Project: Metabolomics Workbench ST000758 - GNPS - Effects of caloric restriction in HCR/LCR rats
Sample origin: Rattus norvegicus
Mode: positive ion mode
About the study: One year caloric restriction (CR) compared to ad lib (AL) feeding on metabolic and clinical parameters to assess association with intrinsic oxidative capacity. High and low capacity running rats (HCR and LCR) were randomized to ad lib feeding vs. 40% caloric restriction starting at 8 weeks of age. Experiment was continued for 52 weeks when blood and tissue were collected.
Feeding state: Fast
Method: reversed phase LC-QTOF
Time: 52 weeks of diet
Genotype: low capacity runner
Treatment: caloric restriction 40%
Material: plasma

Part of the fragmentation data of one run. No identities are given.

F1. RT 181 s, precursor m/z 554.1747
Product m/z | Rel. Int.
371.1025 | 100
355.0708 | 71
223.0634 | 25
281.0515 | 20
554.1725 | 18
267.0005 | 15
420.1821 | 13
537.1470 | 9
297.0870 | 8
299.0668 | 5
207.0330 | 5
519.1322 | 5
429.0895 | 5
285.0096 | 4
419.1817 | 4
445.1218 | 3
225.0395 | 3
268.9817 | 3
519.1533 | 3
73.0483 | 2
552.4672 | 2

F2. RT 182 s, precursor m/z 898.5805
Product m/z | Rel. Int.
898.5826 | 100
880.5684 | 16
553.2560 | 13
554.2598 | 10
184.0733 | 6
862.5574 | 2
616.1801 | 2
836.5327 | 2
839.4878 | 1
844.5411 | 1
715.5107 | 1
531.2829 | 1
780.5343 | 1
880.5288 | 1
862.5277 | 1
838.5447 | 1
367.2169 | 1
615.1705 | 1
824.5296 | 1
617.1884 | 1
880.5002 | 1

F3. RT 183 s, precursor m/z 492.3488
Product m/z | Rel. Int.
492.3456 | 100
475.2957 | 52
363.1721 | 48
419.2363 | 28
307.1096 | 18
338.3401 | 9
320.3319 | 9
251.0459 | 7
474.3333 | 7
102.1282 | 5
475.3491 | 4
433.2776 | 4
383.0687 | 3
269.1671 | 2
325.2190 | 2
184.0731 | 2
418.3011 | 2
383.0285 | 2
372.0106 | 2
367.2323 | 2
475.3731 | 1
473.7836 | 1

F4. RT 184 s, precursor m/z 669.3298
Product m/z | Rel. Int.
669.3323 | 100
613.2693 | 24
557.2147 | 9
369.1815 | 8
616.1754 | 8
219.1743 | 6
313.1219 | 6
557.1962 | 5
553.2747 | 3
181.0267 | 2
198.0832 | 2
283.1075 | 2
652.3120 | 2
189.0290 | 1
565.2090 | 1
59.0674 | 1
563.2117 | 1
279.0938 | 1
248.2459 | 1
241.0671 | 1
416.2650 | 1
384.3597 | 1

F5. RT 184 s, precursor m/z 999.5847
Product m/z | Rel. Int.
553.2543 | 100
999.5819 | 66
469.3116 | 32
617.1866 | 18
616.1807 | 11
939.1916 | 3

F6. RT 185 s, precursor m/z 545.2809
Product m/z | Rel. Int.
435.1692 | 100
545.2794 | 43
229.0020 | 30
183.0403 | 13
425.2581 | 8
379.1052 | 7
165.0309 | 4
361.0911 | 3
433.7731 | 2
365.2374 | 2

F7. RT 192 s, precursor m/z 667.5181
Product m/z | Rel. Int.
667.5189 | 100
607.4919 | 40
323.2250 | 25
309.2096 | 14
341.2357 | 13
383.2448 | 8
327.2199 | 7
625.5058 | 4
359.2451 | 2
614.1824 | 2
649.5033 | 1
365.2284 | 1
605.5297 | 1

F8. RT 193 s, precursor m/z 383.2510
Product m/z | Rel. Int.
323.2261 | 100
341.2373 | 46
383.2557 | 29
359.2481 | 5
81.0716 | 3

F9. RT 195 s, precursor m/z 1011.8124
Product m/z | Rel. Int.
667.5185 | 100
1011.8118 | 98
727.5361 | 13
685.5254 | 5
951.7926 | 4
309.2099 | 4
653.5011 | 3
635.4905 | 3

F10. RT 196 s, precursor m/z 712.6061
Product m/z | Rel. Int.
368.2861 | 100
367.2827 | 97
652.5438 | 9
428.2895 | 3

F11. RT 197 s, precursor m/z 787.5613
Product m/z | Rel. Int.
443.2673 | 100
667.5184 | 57
727.5405 | 51
309.2100 | 15
635.4933 | 9
383.2494 | 9
184.0724 | 8
607.4931 | 7
327.2257 | 6
503.1824 | 6
653.5174 | 6
653.4913 | 5
461.2804 | 4
401.2585 | 4
475.2963 | 3
323.2241 | 2

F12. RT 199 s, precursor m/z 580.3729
Product m/z | Rel. Int.
524.3711 | 100
184.0729 | 25
506.3629 | 10
219.1750 | 5
104.1065 | 4
507.4050 | 4
438.2829 | 4
113.0951 | 4
506.3399 | 3
353.2284 | 2
